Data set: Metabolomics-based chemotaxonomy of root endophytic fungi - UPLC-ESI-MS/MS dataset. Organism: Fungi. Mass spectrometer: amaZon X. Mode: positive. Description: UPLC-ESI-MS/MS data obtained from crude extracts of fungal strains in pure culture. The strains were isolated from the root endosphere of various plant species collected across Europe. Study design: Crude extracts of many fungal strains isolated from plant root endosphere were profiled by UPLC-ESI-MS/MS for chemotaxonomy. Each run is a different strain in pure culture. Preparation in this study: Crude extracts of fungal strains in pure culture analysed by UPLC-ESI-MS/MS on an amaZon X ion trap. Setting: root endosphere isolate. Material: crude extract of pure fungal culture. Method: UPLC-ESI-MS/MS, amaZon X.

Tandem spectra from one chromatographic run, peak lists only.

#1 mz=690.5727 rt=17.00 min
strong (>30%): 336.155 350.155 563.258 577.247 688.302
medium (5-30%): 232.068 337.135 351.182 368.231 463.204 464.234 477.203 564.255 578.262

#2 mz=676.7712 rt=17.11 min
strong (>30%): 336.151 350.166 463.229 549.227 563.270 564.251
medium (5-30%): 218.045 232.033 337.190 351.177 354.180 449.208 550.201 565.274

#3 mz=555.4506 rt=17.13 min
strong (>30%): 511.238 538.474 539.039
medium (5-30%): 215.005 264.273 371.048 449.164 467.255 512.205 513.125 513.840 525.022 526.077 539.579

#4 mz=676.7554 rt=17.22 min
strong (>30%): 336.142 350.159 463.239 549.246 563.275
medium (5-30%): 218.094 232.135 337.147 351.119 354.148 449.253 464.218 550.264 564.241

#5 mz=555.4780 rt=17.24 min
strong (>30%): 511.253 525.025 526.007 538.479 539.020
medium (5-30%): 371.028 405.128 440.406 449.175 512.261 513.078 529.042 537.317 553.219

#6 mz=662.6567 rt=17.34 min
strong (>30%): 336.141 449.236 549.265
medium (5-30%): 218.097 337.143 354.163 450.194 550.232
weak (<5%): 196.119 338.146 467.236 551.233

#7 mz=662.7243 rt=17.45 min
strong (>30%): 336.131 449.200 549.244
medium (5-30%): 218.058 337.126 338.180 354.184 450.215 550.220
weak (<5%): 236.118 477.276 551.327

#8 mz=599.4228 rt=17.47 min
strong (>30%): 555.184 580.554 581.283
medium (5-30%): 337.252 371.233 405.271 433.247 449.267 467.306 529.329 531.447 537.212 556.178 597.547

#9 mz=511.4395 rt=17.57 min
strong (>30%): 311.333 343.141 423.266 438.535 442.134 467.173 492.355 493.377 494.312 495.415
medium (5-30%): 256.236 284.289 297.218 482.959

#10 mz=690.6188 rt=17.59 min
strong (>30%): 336.120 350.164 563.281 577.260 688.294
medium (5-30%): 232.092 337.203 351.153 368.167 463.237 477.233 564.247 578.236 687.358

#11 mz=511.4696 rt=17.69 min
strong (>30%): 256.264 283.138 327.193 371.116 465.230 467.207 495.247 503.930
medium (5-30%): 296.228 384.178 470.241 487.733 492.575 493.452

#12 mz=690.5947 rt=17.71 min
strong (>30%): 336.134 350.174 463.253 563.242 577.255 688.304
medium (5-30%): 218.050 232.097 337.160 351.150 368.167 477.207 564.295 578.318

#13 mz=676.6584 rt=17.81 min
strong (>30%): 336.152 350.125 549.247 563.258
medium (5-30%): 218.104 337.141 351.147 354.169 449.233 463.235 550.227 564.279 565.219
weak (<5%): 464.282

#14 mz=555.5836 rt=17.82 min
strong (>30%): 525.005 539.011
medium (5-30%): 371.088 495.085 497.368 511.215 526.157 538.470 546.087
weak (<5%): 298.234 427.155 428.678 512.923 540.049

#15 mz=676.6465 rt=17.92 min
strong (>30%): 336.131 350.151 549.263 563.271
medium (5-30%): 232.131 236.035 337.147 351.125 354.137 368.155 449.215 463.238 550.248 564.270

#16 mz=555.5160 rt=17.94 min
strong (>30%): 539.010
medium (5-30%): 186.054 510.615 511.193 513.043 525.042 525.959 533.662 534.828 536.281 537.422 541.547 545.866 548.207

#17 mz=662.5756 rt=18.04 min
strong (>30%): 336.149 549.259
medium (5-30%): 218.092 236.032 337.135 354.139 449.234 450.193 550.276 551.290
weak (<5%): 196.133 338.075 467.243 563.334

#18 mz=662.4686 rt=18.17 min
strong (>30%): 336.147 449.219 549.252
medium (5-30%): 218.069 337.137 354.162 550.250 551.245 607.286
weak (<5%): 338.123 355.135 450.204 495.233 610.991

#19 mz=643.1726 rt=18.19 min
strong (>30%): 196.075 197.094 214.191 527.213 528.245 599.230
medium (5-30%): 422.345 428.259 581.290 618.491 624.324 626.277 627.415 641.304

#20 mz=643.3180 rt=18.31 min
strong (>30%): 196.108 214.083 428.287 599.176 613.212 623.627
medium (5-30%): 197.081 467.277 528.241 562.477 581.379 592.357 624.466 641.277

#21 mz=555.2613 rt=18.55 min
strong (>30%): 524.987 539.037
medium (5-30%): 393.209 405.120 411.991 467.219 511.170 512.196 513.012 525.473 525.990 533.845 536.868 544.835

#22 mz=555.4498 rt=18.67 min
strong (>30%): 525.002 538.989
medium (5-30%): 361.868 362.828 405.135 492.773 493.179 495.847 509.087 511.200 512.982 526.063 538.380 545.855

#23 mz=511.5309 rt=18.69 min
strong (>30%): 413.263 467.188 468.678 475.745 488.189 488.564 491.366 492.305 492.899 493.322 494.012 499.068 503.105 503.728

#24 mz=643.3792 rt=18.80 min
strong (>30%): 196.025 197.131 214.092 527.270 528.260 599.243 600.287 626.265 641.269
medium (5-30%): 428.206 555.182 595.560 596.682 634.209

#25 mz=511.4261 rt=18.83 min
strong (>30%): 460.524 461.149 489.355 490.713 492.138 492.742 493.203 493.743 493.908 494.246 500.543 501.776 502.553 508.414

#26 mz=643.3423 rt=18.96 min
strong (>30%): 196.080 197.104 214.105 428.193 599.253
medium (5-30%): 528.061 537.209 600.337 613.344 618.203 624.279 626.227 640.290 641.289

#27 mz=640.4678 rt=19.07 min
strong (>30%): 196.081 214.094 427.249 527.231
medium (5-30%): 186.082 197.123 215.075 314.154 428.273 528.218 612.273 613.347 621.292 622.263

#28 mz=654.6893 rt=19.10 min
strong (>30%): 196.090 210.099 214.066 541.268
medium (5-30%): 197.135 211.153 228.101 427.216 428.276 441.210 527.243 528.216 542.244 626.350

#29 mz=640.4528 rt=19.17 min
strong (>30%): 196.097 214.091 527.263
medium (5-30%): 186.194 197.069 314.190 427.176 428.258 528.286 612.343 621.230 622.145
weak (<5%): 215.088 426.880

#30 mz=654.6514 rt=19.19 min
strong (>30%): 196.082 210.128 214.050 441.219 541.249
medium (5-30%): 197.043 200.105 211.126 228.069 427.179 442.127 527.215 542.233 626.266
